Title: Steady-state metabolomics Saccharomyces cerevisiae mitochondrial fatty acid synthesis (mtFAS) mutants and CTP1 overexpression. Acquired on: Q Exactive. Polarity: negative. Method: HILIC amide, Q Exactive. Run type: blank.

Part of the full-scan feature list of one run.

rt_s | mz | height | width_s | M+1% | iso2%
95 | 118.041 | 1.2e7 | 1 | 8 | 6
95 | 91.030 | 1.2e7 | 1 | - | -
96 | 134.895 | 1.1e7 | 1 | - | -
97 | 116.929 | 5.5e7 | 2 | - | -
97 | 106.041 | 3.1e8 | 1 | 5 | -
97 | 83.025 | 3.6e7 | 1 | 3 | -
97 | 109.041 | 2.2e7 | 1 | 6 | -
97 | 132.057 | 1.9e7 | 2 | 7 | 10
97 | 130.041 | 1.8e7 | 2 | 7 | -
97 | 120.057 | 1.6e7 | 2 | 7 | 7
97 | 91.030 | 1.6e7 | 2 | 6 | 3
97 | 118.041 | 1.5e7 | 2 | - | -
97 | 171.068 | 1.0e7 | 2 | - | -
97 | 92.026 | 1.0e7 | 2 | 5 | 11
98 | 134.895 | 1.7e7 | 1 | - | -
101 | 106.041 | 2.6e8 | 2 | - | -
101 | 83.025 | 3.4e7 | 1 | - | -
102 | 109.041 | 1.8e7 | 1 | - | -
102 | 91.030 | 1.5e7 | 1 | - | -
102 | 134.895 | 1.1e7 | 2 | - | -
102 | 116.929 | 6.9e7 | 1 | - | -
102 | 83.025 | 3.4e7 | 1 | - | -
104 | 134.895 | 1.3e7 | 1 | - | -
104 | 107.037 | 4.4e7 | 2 | 5 | -
104 | 83.025 | 4.0e7 | 2 | - | -
104 | 131.037 | 2.5e7 | 4 | 6 | -
104 | 130.041 | 2.3e7 | 3 | - | -
104 | 120.057 | 2.2e7 | 3 | - | -
104 | 132.057 | 2.0e7 | 3 | - | -
104 | 118.041 | 1.8e7 | 4 | 6 | -
104 | 107.045 | 1.6e7 | 2 | 4 | -
104 | 90.010 | 1.4e7 | 4 | 5 | -
104 | 134.036 | 1.4e7 | 3 | - | -
104 | 171.068 | 1.3e7 | 3 | - | -
104 | 159.068 | 1.2e7 | 3 | - | -
104 | 172.063 | 1.1e7 | 3 | 9 | -
105 | 109.041 | 2.0e7 | 2 | - | -
109 | 83.025 | 4.3e7 | 1 | - | -
109 | 107.045 | 2.1e7 | 1 | - | -
110 | 134.895 | 2.6e7 | 1 | - | -
111 | 83.025 | 2.1e7 | 2 | - | -
113 | 106.041 | 2.8e8 | 2 | - | -
113 | 91.030 | 1.9e7 | 6 | - | -
114 | 172.063 | 1.6e7 | 4 | 10 | 20
114 | 159.068 | 1.6e7 | 4 | 10 | -
114 | 147.068 | 1.5e7 | 4 | 6 | 7
114 | 198.079 | 1.2e7 | 4 | 11 | 5
114 | 163.063 | 1.1e7 | 6 | 9 | -
114 | 105.046 | 1.1e7 | 6 | - | -
115 | 107.037 | 3.8e7 | 4 | 5 | -
115 | 130.041 | 2.9e7 | 5 | 8 | 7
115 | 131.037 | 2.8e7 | 4 | 7 | 22
115 | 132.057 | 2.8e7 | 6 | 7 | 8
115 | 120.057 | 2.6e7 | 5 | - | -
115 | 118.041 | 2.0e7 | 4 | 7 | 6
115 | 171.068 | 1.9e7 | 4 | 10 | 8
115 | 107.045 | 1.6e7 | 6 | 6 | -
115 | 134.036 | 1.6e7 | 6 | 8 | -
115 | 186.079 | 1.4e7 | 4 | 11 | 9
115 | 92.026 | 1.1e7 | 6 | - | -
115 | 144.057 | 1.1e7 | 4 | 10 | 22
115 | 146.036 | 1.0e7 | 4 | 8 | -
117 | 83.025 | 4.6e7 | 2 | - | -
117 | 109.041 | 2.4e7 | 6 | - | -
119 | 134.895 | 1.3e7 | 2 | - | -
119 | 106.041 | 4.6e8 | 1 | 5 | -
119 | 83.025 | 5.7e7 | 1 | - | -
119 | 107.037 | 4.9e7 | 2 | - | -
119 | 132.057 | 2.9e7 | 2 | - | -
119 | 109.041 | 2.7e7 | 1 | 6 | -
119 | 118.041 | 2.4e7 | 2 | 7 | -
119 | 91.030 | 2.2e7 | 1 | - | -
119 | 92.026 | 1.5e7 | 1 | - | -
119 | 159.068 | 1.5e7 | 2 | - | -
119 | 90.010 | 1.5e7 | 3 | 5 | 8
119 | 122.036 | 1.4e7 | 1 | 4 | 6
119 | 105.046 | 1.1e7 | 2 | - | -
119 | 144.057 | 1.0e7 | 2 | - | -
122 | 83.025 | 2.5e7 | 3 | - | -
126 | 106.041 | 3.5e8 | 1 | 5 | -
126 | 83.025 | 4.1e7 | 1 | - | -
126 | 109.041 | 2.0e7 | 1 | - | -
126 | 92.026 | 1.1e7 | 1 | - | -
127 | 83.025 | 4.8e7 | 1 | - | -
127 | 109.041 | 2.3e7 | 3 | - | -
127 | 107.045 | 1.8e7 | 3 | - | -
127 | 92.026 | 1.3e7 | 3 | - | -
128 | 90.010 | 1.3e7 | 3 | 6 | -
128 | 83.025 | 3.6e7 | 2 | - | -
129 | 134.895 | 1.5e7 | 3 | - | -
131 | 83.025 | 4.1e7 | 2 | - | -
131 | 109.041 | 1.5e7 | 2 | - | -
133 | 83.025 | 3.3e7 | 1 | 4 | -
135 | 83.025 | 3.6e7 | 1 | - | -
135 | 181.930 | 1.4e7 | 1 | - | -
136 | 106.041 | 3.6e8 | 2 | 5 | 1
136 | 107.037 | 5.7e7 | 3 | 5 | 20
136 | 83.025 | 4.7e7 | 2 | - | -
137 | 83.025 | 5.7e7 | 1 | 4 | -
138 | 134.895 | 1.4e7 | 1 | - | -
139 | 116.929 | 1.0e8 | 6 | - | -
139 | 83.025 | 5.3e7 | 1 | - | -
139 | 117.929 | 1.2e7 | 8 | 7 | -
141 | 134.895 | 1.3e7 | 1 | - | -
142 | 132.057 | 1.6e7 | 3 | - | -
143 | 109.041 | 1.6e7 | 1 | - | -
143 | 91.030 | 1.2e7 | 3 | - | -
145 | 134.895 | 2.3e7 | 22 | 1 | 33
172 | 106.041 | 8.5e7 | 13 | - | -
176 | 83.025 | 1.1e7 | 2 | - | -
182 | 116.929 | 4.4e7 | 18 | 0 | 3
186 | 135.945 | 1.2e7 | 1 | - | -
186 | 107.037 | 6.2e7 | 3 | - | -
186 | 83.025 | 6.1e7 | 2 | 3 | -
186 | 90.010 | 2.0e7 | 4 | 5 | -
187 | 186.079 | 2.7e7 | 2 | 10 | 10
187 | 107.045 | 2.7e7 | 3 | - | -
187 | 91.030 | 2.5e7 | 6 | - | -
187 | 173.083 | 1.4e7 | 2 | 9 | -
187 | 200.094 | 1.3e7 | 1 | - | -
187 | 161.083 | 1.2e7 | 2 | 9 | -
187 | 212.094 | 1.1e7 | 1 | - | -
187 | 172.063 | 3.1e7 | 2 | 10 | -
187 | 213.089 | 1.9e7 | 1 | 11 | -
187 | 237.089 | 1.3e7 | 1 | 13 | -
187 | 252.100 | 1.3e7 | 1 | 10 | -
187 | 202.074 | 1.1e7 | 1 | 9 | 13
187 | 211.074 | 1.1e7 | 2 | 10 | -
190 | 83.025 | 4.1e7 | 4 | - | -
193 | 109.041 | 4.3e7 | 3 | 5 | -
193 | 91.030 | 3.8e7 | 5 | 5 | -
193 | 118.041 | 3.3e7 | 5 | 6 | -
193 | 134.895 | 2.2e7 | 2 | - | -
193 | 122.036 | 2.1e7 | 5 | 5 | -
193 | 92.026 | 1.7e7 | 5 | - | -
193 | 116.026 | 1.3e7 | 5 | - | -
193 | 82.041 | 1.2e7 | 3 | - | -
193 | 107.025 | 1.1e7 | 5 | - | -
193 | 96.057 | 1.1e7 | 2 | - | -
194 | 132.057 | 5.6e7 | 2 | 7 | 3
194 | 120.057 | 4.7e7 | 5 | 8 | -
194 | 130.041 | 4.7e7 | 6 | 7 | 6
194 | 131.037 | 4.3e7 | 5 | 7 | 28
194 | 171.068 | 3.5e7 | 5 | 9 | -
194 | 134.036 | 3.1e7 | 5 | 6 | -
194 | 159.068 | 3.1e7 | 2 | - | -
194 | 147.068 | 2.7e7 | 2 | 7 | 7
194 | 186.079 | 2.6e7 | 2 | 10 | 13
194 | 163.063 | 2.2e7 | 5 | 7 | 8
194 | 144.057 | 2.1e7 | 5 | 10 | 18
194 | 105.046 | 2.0e7 | 5 | 8 | -
194 | 175.063 | 2.0e7 | 2 | 9 | 5
194 | 198.079 | 1.9e7 | 2 | 12 | 7
194 | 150.067 | 1.8e7 | 4 | 8 | -
194 | 173.083 | 1.6e7 | 2 | - | -
194 | 225.089 | 1.6e7 | 2 | 11 | 12
194 | 146.036 | 1.6e7 | 3 | - | -
194 | 173.047 | 1.6e7 | 2 | 7 | -
194 | 146.073 | 1.5e7 | 2 | 13 | 14
194 | 162.068 | 1.4e7 | 2 | 9 | 11
194 | 177.078 | 1.4e7 | 2 | 11 | -
194 | 161.083 | 1.4e7 | 1 | - | -
194 | 123.057 | 1.4e7 | 2 | - | -
194 | 189.078 | 1.4e7 | 1 | 13 | -
194 | 200.094 | 1.4e7 | 2 | 14 | -
194 | 187.063 | 1.4e7 | 2 | - | -
194 | 185.083 | 1.3e7 | 2 | 13 | 22
194 | 161.047 | 1.2e7 | 2 | 8 | 17
194 | 202.074 | 1.2e7 | 1 | - | -
194 | 212.094 | 1.2e7 | 2 | 10 | -
194 | 184.063 | 1.2e7 | 2 | 10 | 23
194 | 237.089 | 1.2e7 | 2 | 13 | -
194 | 210.079 | 1.1e7 | 2 | - | -
194 | 110.036 | 1.1e7 | 3 | - | -
194 | 156.057 | 1.1e7 | 4 | - | -
194 | 183.068 | 1.1e7 | 5 | - | -
194 | 149.047 | 1.1e7 | 3 | - | -
194 | 121.041 | 1.0e7 | 2 | - | -
195 | 134.895 | 2.4e7 | 2 | - | -
197 | 134.895 | 1.0e7 | 2 | - | -
198 | 91.030 | 2.9e7 | 1 | - | -
199 | 106.041 | 4.8e8 | 1 | 5 | -
199 | 132.057 | 5.7e7 | 4 | - | -
199 | 107.037 | 5.3e7 | 1 | - | -
199 | 109.041 | 5.1e7 | 1 | - | -
199 | 83.025 | 5.1e7 | 1 | - | -
199 | 131.037 | 4.4e7 | 1 | 6 | 28
199 | 91.030 | 4.1e7 | 1 | 5 | -
199 | 118.041 | 3.2e7 | 4 | 7 | -
199 | 134.036 | 3.2e7 | 1 | 6 | -
199 | 122.036 | 2.2e7 | 1 | - | -
199 | 105.046 | 2.2e7 | 3 | - | -
199 | 163.063 | 2.2e7 | 1 | - | -
199 | 144.057 | 2.2e7 | 1 | - | -
199 | 92.026 | 1.8e7 | 1 | - | -
199 | 150.067 | 1.8e7 | 1 | - | -
199 | 107.025 | 1.4e7 | 1 | - | -
199 | 123.057 | 1.4e7 | 3 | - | -
199 | 162.068 | 1.4e7 | 1 | - | -
199 | 82.041 | 1.3e7 | 1 | - | -
199 | 110.036 | 1.3e7 | 1 | - | -
199 | 149.047 | 1.2e7 | 1 | - | -
199 | 93.010 | 1.2e7 | 17 | - | -
199 | 96.057 | 1.1e7 | 1 | - | -
199 | 121.041 | 1.1e7 | 1 | - | -
199 | 95.025 | 1.1e7 | 1 | - | -
199 | 108.057 | 1.0e7 | 1 | - | -
199 | 146.036 | 1.5e7 | 4 | - | -
200 | 91.030 | 3.7e7 | 2 | - | -
202 | 120.057 | 5.0e7 | 4 | - | -
202 | 171.068 | 3.4e7 | 4 | - | -
202 | 159.068 | 2.9e7 | 4 | - | -
202 | 186.079 | 2.5e7 | 1 | - | -
202 | 147.068 | 2.4e7 | 1 | 8 | -
202 | 172.063 | 2.4e7 | 1 | - | -
202 | 198.079 | 1.9e7 | 1 | 11 | -
202 | 175.063 | 1.7e7 | 3 | 10 | -
202 | 146.073 | 1.5e7 | 4 | - | -
202 | 173.083 | 1.5e7 | 3 | - | -
202 | 200.094 | 1.4e7 | 1 | - | -
202 | 187.063 | 1.4e7 | 1 | - | -
202 | 161.083 | 1.3e7 | 1 | - | -
202 | 173.047 | 1.3e7 | 1 | - | -
202 | 177.078 | 1.2e7 | 1 | 8 | -
202 | 202.074 | 1.2e7 | 1 | - | -
202 | 161.047 | 1.2e7 | 1 | - | -
202 | 184.063 | 1.1e7 | 1 | - | -
202 | 185.083 | 1.1e7 | 1 | - | -
202 | 212.094 | 1.0e7 | 1 | - | -
202 | 225.090 | 1.6e7 | 1 | 11 | 12
202 | 213.089 | 1.6e7 | 1 | - | -
202 | 189.078 | 1.4e7 | 1 | - | -
202 | 210.079 | 1.3e7 | 1 | - | -
202 | 237.089 | 1.2e7 | 1 | - | -
202 | 216.089 | 1.1e7 | 1 | - | -
202 | 214.074 | 1.0e7 | 1 | - | -
203 | 134.895 | 3.6e7 | 1 | - | -
203 | 136.892 | 1.1e7 | 2 | - | -
203 | 118.041 | 2.7e7 | 1 | - | -
204 | 106.041 | 3.0e8 | 1 | - | -
205 | 132.057 | 5.5e7 | 2 | 7 | -
205 | 130.041 | 5.2e7 | 9 | - | -
205 | 83.025 | 5.1e7 | 3 | - | -
205 | 109.041 | 4.7e7 | 7 | - | -
205 | 131.037 | 4.4e7 | 2 | 8 | 27
205 | 171.068 | 4.0e7 | 5 | 10 | 7
205 | 91.030 | 3.3e7 | 2 | 6 | -
205 | 134.036 | 3.3e7 | 6 | 6 | -
205 | 147.068 | 3.0e7 | 1 | 7 | 6
205 | 172.063 | 2.8e7 | 1 | 10 | 23
205 | 186.079 | 2.7e7 | 1 | 10 | 11
205 | 163.063 | 2.4e7 | 5 | 8 | 5
205 | 122.036 | 2.3e7 | 6 | 6 | 5
205 | 144.057 | 2.3e7 | 2 | - | -
205 | 198.079 | 2.1e7 | 1 | - | -
205 | 175.063 | 2.0e7 | 1 | - | -
205 | 105.046 | 2.0e7 | 6 | 7 | -
205 | 92.026 | 1.8e7 | 9 | - | -
205 | 213.089 | 1.7e7 | 1 | - | -
205 | 173.083 | 1.7e7 | 1 | - | -
205 | 225.089 | 1.7e7 | 1 | 9 | 11
205 | 200.094 | 1.5e7 | 1 | - | -
205 | 146.073 | 1.4e7 | 1 | - | -
205 | 173.047 | 1.4e7 | 5 | - | -
205 | 187.063 | 1.4e7 | 1 | - | -
205 | 123.057 | 1.4e7 | 6 | - | -
205 | 161.047 | 1.4e7 | 1 | - | -
205 | 161.083 | 1.4e7 | 1 | - | -
205 | 82.041 | 1.3e7 | 1 | - | -
205 | 184.063 | 1.3e7 | 1 | - | -
205 | 185.083 | 1.3e7 | 1 | 12 | 21
205 | 183.068 | 1.3e7 | 1 | - | -
205 | 177.078 | 1.3e7 | 1 | - | -
205 | 210.079 | 1.2e7 | 1 | - | -
205 | 156.057 | 1.2e7 | 6 | - | -
205 | 202.074 | 1.2e7 | 1 | 11 | -
205 | 212.094 | 1.2e7 | 1 | - | -
205 | 189.078 | 1.2e7 | 2 | - | -
205 | 110.036 | 1.1e7 | 6 | - | -
205 | 149.047 | 1.1e7 | 2 | - | -
205 | 237.089 | 1.1e7 | 1 | - | -
205 | 211.074 | 1.1e7 | 1 | - | -
205 | 96.057 | 1.1e7 | 3 | - | -
205 | 162.079 | 1.0e7 | 1 | - | -
205 | 214.074 | 1.0e7 | 1 | - | -
205 | 174.079 | 1.0e7 | 1 | - | -
205 | 95.025 | 1.0e7 | 7 | - | -
207 | 106.041 | 6.2e8 | 4 | 5 | -
207 | 107.037 | 6.6e7 | 9 | - | -
207 | 120.057 | 5.3e7 | 6 | - | -
207 | 91.030 | 4.0e7 | 2 | - | -
207 | 118.041 | 3.8e7 | 8 | - | -
207 | 159.068 | 3.3e7 | 6 | 9 | -
207 | 150.067 | 1.8e7 | 5 | 7 | -
207 | 162.068 | 1.6e7 | 3 | - | -
207 | 107.025 | 1.4e7 | 7 | 4 | -
207 | 116.026 | 1.4e7 | 9 | - | -
210 | 83.025 | 5.8e7 | 6 | - | -
210 | 91.030 | 2.9e7 | 5 | - | -
210 | 82.041 | 1.1e7 | 1 | - | -
211 | 146.036 | 1.6e7 | 9 | - | -
211 | 134.036 | 2.2e7 | 2 | - | -
212 | 106.041 | 4.8e8 | 2 | - | -
215 | 83.025 | 4.9e7 | 1 | - | -
216 | 106.041 | 4.9e8 | 1 | - | -
216 | 107.037 | 6.1e7 | 1 | - | -
216 | 131.037 | 4.8e7 | 2 | - | -
216 | 130.041 | 4.2e7 | 2 | 8 | -
216 | 118.041 | 3.3e7 | 2 | - | -
216 | 171.068 | 3.2e7 | 2 | - | -
216 | 172.063 | 3.0e7 | 1 | 9 | 18
216 | 159.068 | 2.5e7 | 2 | 9 | -
216 | 147.068 | 2.5e7 | 1 | 8 | 6
216 | 144.057 | 1.7e7 | 2 | 13 | -
216 | 163.063 | 1.7e7 | 1 | - | -
216 | 198.079 | 1.6e7 | 1 | 11 | -
216 | 213.089 | 1.6e7 | 1 | 11 | 18
216 | 175.063 | 1.5e7 | 1 | 11 | -
216 | 225.089 | 1.4e7 | 1 | - | -
216 | 200.094 | 1.2e7 | 1 | - | -
216 | 184.063 | 1.2e7 | 1 | - | -
216 | 161.083 | 1.1e7 | 1 | - | -
216 | 189.078 | 1.0e7 | 1 | - | -
216 | 186.079 | 2.6e7 | 1 | 10 | 7
216 | 173.083 | 1.4e7 | 1 | - | -
216 | 173.047 | 1.3e7 | 1 | - | -
216 | 187.063 | 1.2e7 | 1 | - | -
216 | 202.074 | 1.1e7 | 1 | - | -
216 | 177.078 | 1.1e7 | 1 | - | -
216 | 211.074 | 1.1e7 | 1 | - | -
216 | 158.047 | 1.0e7 | 1 | - | -
217 | 83.025 | 5.8e7 | 2 | - | -
217 | 146.036 | 1.3e7 | 2 | - | -
217 | 146.073 | 1.1e7 | 6 | - | -
217 | 116.026 | 1.0e7 | 2 | - | -
219 | 107.037 | 6.8e7 | 2 | - | -
219 | 83.025 | 6.6e7 | 2 | - | -
219 | 120.057 | 4.0e7 | 4 | - | -
219 | 132.057 | 3.9e7 | 4 | - | -
219 | 109.041 | 3.4e7 | 2 | 5 | -
219 | 91.030 | 2.8e7 | 2 | 6 | -
219 | 107.045 | 2.6e7 | 2 | - | -
219 | 116.929 | 2.5e7 | 9 | - | -
219 | 105.046 | 1.4e7 | 4 | - | -
219 | 107.025 | 1.1e7 | 2 | - | -
219 | 82.041 | 1.0e7 | 2 | - | -
219 | 150.068 | 1.0e7 | 4 | 10 | -
219 | 96.057 | 1.0e7 | 2 | - | -
219 | 134.895 | 2.8e7 | 1 | - | -
221 | 134.895 | 1.6e7 | 2 | - | -
221 | 106.041 | 4.1e8 | 2 | - | -
223 | 120.057 | 3.4e7 | 4 | - | -
223 | 213.090 | 1.2e7 | 4 | - | -
225 | 134.895 | 2.6e7 | 1 | - | -
226 | 83.025 | 4.7e7 | 5 | - | -
230 | 83.025 | 6.0e7 | 7 | - | -
231 | 120.057 | 3.2e7 | 2 | - | -
232 | 132.057 | 3.8e7 | 4 | - | -
232 | 172.063 | 2.9e7 | 4 | - | -
232 | 107.045 | 2.6e7 | 8 | - | -
232 | 159.068 | 2.4e7 | 4 | - | -
232 | 134.036 | 2.3e7 | 6 | 9 | -
232 | 186.079 | 2.0e7 | 4 | - | -
232 | 146.036 | 1.4e7 | 8 | - | -
232 | 225.089 | 1.2e7 | 2 | - | -
232 | 173.047 | 1.2e7 | 4 | 8 | -
232 | 161.047 | 1.0e7 | 2 | - | -
232 | 173.083 | 1.0e7 | 4 | - | -
232 | 107.025 | 1.0e7 | 8 | 7 | -
235 | 134.895 | 2.3e7 | 1 | - | -
236 | 90.010 | 1.6e7 | 34 | - | -
240 | 120.057 | 3.5e7 | 5 | - | -
240 | 171.068 | 2.5e7 | 5 | 10 | 9
240 | 213.090 | 1.5e7 | 4 | 12 | 17
240 | 106.041 | 5.1e8 | 2 | - | -
240 | 83.025 | 5.1e7 | 7 | - | -
240 | 172.063 | 2.7e7 | 4 | 8 | 15
240 | 186.079 | 2.1e7 | 4 | - | -
240 | 198.079 | 1.5e7 | 4 | 11 | -
240 | 175.063 | 1.4e7 | 4 | 9 | -
240 | 225.089 | 1.3e7 | 3 | - | -
240 | 237.089 | 1.0e7 | 3 | 11 | -
241 | 109.041 | 2.6e7 | 27 | - | -
242 | 134.895 | 2.9e7 | 1 | - | -
243 | 118.041 | 2.8e7 | 23 | - | -
243 | 172.063 | 2.6e7 | 1 | 10 | -
243 | 171.068 | 2.5e7 | 6 | 9 | 10
243 | 186.079 | 2.0e7 | 1 | 10 | -
243 | 147.068 | 2.0e7 | 1 | 8 | -
243 | 213.090 | 1.6e7 | 1 | 9 | 14
243 | 198.079 | 1.4e7 | 1 | 11 | -
243 | 144.057 | 1.4e7 | 4 | - | -
243 | 225.090 | 1.2e7 | 1 | 14 | -
243 | 105.046 | 1.2e7 | 6 | - | -
243 | 175.063 | 1.1e7 | 6 | - | -
243 | 200.094 | 1.0e7 | 1 | - | -
243 | 173.083 | 1.0e7 | 1 | - | -
246 | 134.895 | 1.4e7 | 2 | - | -
247 | 83.025 | 4.8e7 | 1 | - | -
254 | 106.041 | 5.3e8 | 3 | - | -
